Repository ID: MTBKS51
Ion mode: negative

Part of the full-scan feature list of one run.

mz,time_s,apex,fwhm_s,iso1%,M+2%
174.866,959,1.7e1,4,-,-
263.166,960,2.4e1,6,-,-
160.840,960,2.3e1,7,-,-
218.819,960,1.7e1,6,-,-
201.854,960,3.0e1,6,-,-
114.933,960,2.9e1,6,-,-
135.895,960,1.6e1,6,-,-
475.320,960,1.4e1,5,-,-
637.134,962,1.1e1,3,-,-
710.468,962,1.7e1,4,-,-
197.810,963,3.3e1,3,-,-
685.493,963,2.3e1,4,-,-
102.930,963,2.1e1,5,-,-
521.319,963,1.4e1,4,-,-
293.172,963,4.0e1,7,-,-
235.810,963,1.1e1,5,-,-
283.779,963,9.1e0,6,-,-
570.365,963,8.1e0,3,-,-
725.416,964,2.7e1,5,-,-
114.937,964,3.0e1,9,-,-
210.823,964,8.1e0,6,-,-
102.937,965,1.6e1,3,-,-
197.804,965,3.6e1,3,-,-
169.875,965,1.3e1,6,-,-
466.322,965,1.0e1,5,-,-
145.924,965,9.1e0,4,-,-
656.489,966,1.7e1,7,-,-
118.899,966,1.2e1,10,-,-
123.902,966,1.1e1,6,-,-
126.929,966,1.1e1,9,-,-
195.806,967,2.7e1,11,-,-
691.571,967,1.1e1,5,-,-
325.185,967,3.6e1,14,-,-
114.930,967,2.3e1,4,-,-
120.899,967,6.1e0,3,-,-
164.835,968,1.3e1,5,-,-
135.891,968,1.0e1,5,-,-
395.257,968,1.0e1,7,-,-
555.422,968,7.1e0,3,-,-
670.512,968,7.1e0,4,-,-
468.321,969,1.9e1,5,-,-
102.942,969,1.4e1,4,-,-
655.506,969,4.8e1,4,-,-
127.866,969,7.1e0,3,-,-
136.891,970,4.3e1,39,-,-
713.179,970,3.3e1,15,-,-
925.208,970,3.3e1,4,-,-
160.837,971,2.7e1,8,-,-
135.897,971,2.1e1,3,-,-
501.301,971,6.1e0,4,-,-
481.326,971,4.9e1,8,-,-
789.212,972,1.3e1,3,-,-
697.494,972,9.1e0,4,-,-
714.170,973,2.0e1,4,-,-
473.262,973,8.1e0,4,-,-
407.256,973,1.5e1,5,-,-
486.278,973,1.2e1,6,-,-
326.181,973,1.0e1,5,-,-
465.339,974,2.2e1,6,-,-
144.922,974,3.6e1,19,-,-
467.319,974,3.1e1,6,-,-
118.902,975,1.5e1,6,-,-
235.821,975,1.2e1,18,-,-
925.223,975,3.4e1,5,-,-
263.165,975,2.3e1,7,-,-
713.165,976,3.4e1,3,-,-
805.593,976,9.1e0,5,-,-
481.317,976,2.9e1,6,-,-
184.859,976,2.6e1,5,19,-
468.315,976,1.3e1,4,-,-
712.513,976,5.1e0,3,-,-
176.841,977,9.1e0,4,-,-
197.805,977,3.2e1,9,-,-
485.280,977,2.8e1,3,-,-
901.667,977,2.0e1,5,-,-
492.088,977,9.1e0,5,-,-
150.887,977,7.1e0,5,-,-
518.947,978,6.1e0,6,-,-
293.179,978,3.7e1,5,-,-
101.930,979,3.5e1,2,-,-
425.085,979,1.0e1,3,-,-
325.180,979,3.6e1,5,-,-
742.420,979,2.3e1,4,-,-
339.207,979,1.6e1,5,-,-
789.212,979,1.4e1,5,-,-
482.334,980,1.7e1,3,-,-
926.206,980,1.6e1,4,-,-
220.823,980,1.3e1,5,-,-
691.517,980,1.2e1,3,-,-
299.254,980,9.1e0,5,-,-
925.215,981,2.9e1,3,-,-
451.327,981,2.2e1,5,-,-
667.509,981,2.0e1,12,-,-
695.511,981,9.7e0,4,-,-
293.174,981,4.5e1,7,-,-
160.839,981,3.4e1,8,-,-
154.945,981,7.1e0,5,-,-
198.865,982,1.3e1,5,-,-
483.311,982,8.1e0,3,-,-
772.417,982,7.1e0,8,-,-
136.891,982,3.9e1,4,-,-
574.432,982,2.9e1,6,-,-
218.824,982,2.7e1,17,-,-
637.137,982,1.2e1,5,-,-
888.705,982,8.1e0,4,-,-
901.677,983,2.5e1,4,-,-
485.273,983,2.5e1,3,-,-
118.928,983,1.3e1,6,-,-
471.343,983,9.1e0,5,-,-
210.819,984,9.1e0,4,-,-
120.897,984,7.1e0,3,-,-
201.855,984,3.3e1,6,-,-
407.270,984,1.4e1,3,-,-
263.159,985,3.2e1,9,-,-
114.934,985,1.8e1,4,-,-
162.839,985,3.5e1,19,-,-
197.808,986,4.7e1,9,-,-
160.843,986,3.5e1,14,-,-
465.331,986,2.5e1,7,-,-
1001.251,986,1.6e1,4,-,-
127.870,986,6.1e0,4,-,-
117.924,986,5.3e1,19,-,-
234.816,986,4.2e1,23,-,-
144.919,986,3.2e1,7,-,-
425.353,986,2.4e1,6,-,-
297.733,986,1.2e1,8,-,-
657.418,986,1.0e1,5,-,-
101.930,987,3.7e1,6,-,-
757.423,987,3.4e1,4,57,-
467.323,987,2.2e1,6,-,-
145.929,987,1.0e1,5,-,-
141.928,987,8.1e0,6,-,-
195.809,988,4.1e1,11,-,-
325.179,988,3.4e1,7,-,-
759.409,988,1.7e1,3,-,-
198.865,988,1.5e1,3,-,-
759.579,988,7.1e0,4,-,-
349.248,988,1.1e1,5,-,-
182.987,989,1.2e1,4,-,-
1001.240,989,1.2e1,5,-,-
845.582,989,9.3e0,5,-,-
321.213,989,8.1e0,6,-,-
197.804,989,4.4e1,5,-,-
136.893,989,3.7e1,4,-,-
218.826,989,2.0e1,5,-,-
686.491,989,1.2e1,5,-,-
511.353,989,1.0e1,4,-,-
199.803,990,2.7e1,10,-,-
144.924,990,2.8e1,4,-,-
613.441,991,4.2e1,6,-,-
293.176,991,3.7e1,7,-,-
325.184,991,2.9e1,5,-,-
926.219,991,2.2e1,7,-,-
339.191,991,1.2e1,4,-,-
178.840,991,1.0e1,6,-,-
713.167,991,3.9e1,13,-,-
117.922,992,4.4e1,6,-,-
406.268,992,3.7e1,21,-,-
120.997,992,3.4e1,4,-,-
135.890,992,1.7e1,3,-,-
102.936,992,1.3e1,7,-,-
545.188,992,1.0e1,2,-,-
765.573,992,8.1e0,5,-,-
236.813,993,1.8e1,3,-,-
613.451,993,3.6e1,3,-,-
670.433,993,1.6e1,3,-,-
101.931,994,4.3e1,18,-,-
184.861,994,2.2e1,12,-,-
779.419,994,1.6e1,5,-,-
132.869,994,1.2e1,9,-,-
218.819,995,1.9e1,4,-,-
482.330,995,1.1e1,6,-,-
549.457,995,9.5e0,6,-,-
407.267,995,1.6e1,4,-,-
198.862,995,1.3e1,3,-,-
137.892,995,7.1e0,4,-,-
132.922,996,9.5e0,4,-,-
263.163,997,3.5e1,5,-,-
681.511,997,2.6e1,8,-,-
425.094,997,1.5e1,5,-,-
714.197,997,1.2e1,4,-,-
201.856,998,3.0e1,11,-,-
691.519,998,2.1e1,4,-,-
118.924,998,1.5e1,5,-,-
695.541,998,1.5e1,6,-,-
713.465,999,4.3e1,8,57,-
684.485,999,3.0e1,4,-,-
926.213,999,2.4e1,7,33,-
114.934,999,1.5e1,7,-,-
120.899,999,5.9e0,3,-,-
325.178,1000,2.6e1,4,-,-
692.523,1000,1.4e1,7,-,-
709.530,1000,1.4e1,5,-,-
339.193,1000,1.3e1,6,-,-
727.470,1000,1.3e1,8,-,-
925.220,1000,4.4e1,17,-,-
902.659,1000,2.2e1,6,-,-
764.564,1000,7.1e0,4,-,-
681.504,1001,2.8e1,5,-,-
613.425,1001,1.0e1,5,-,-
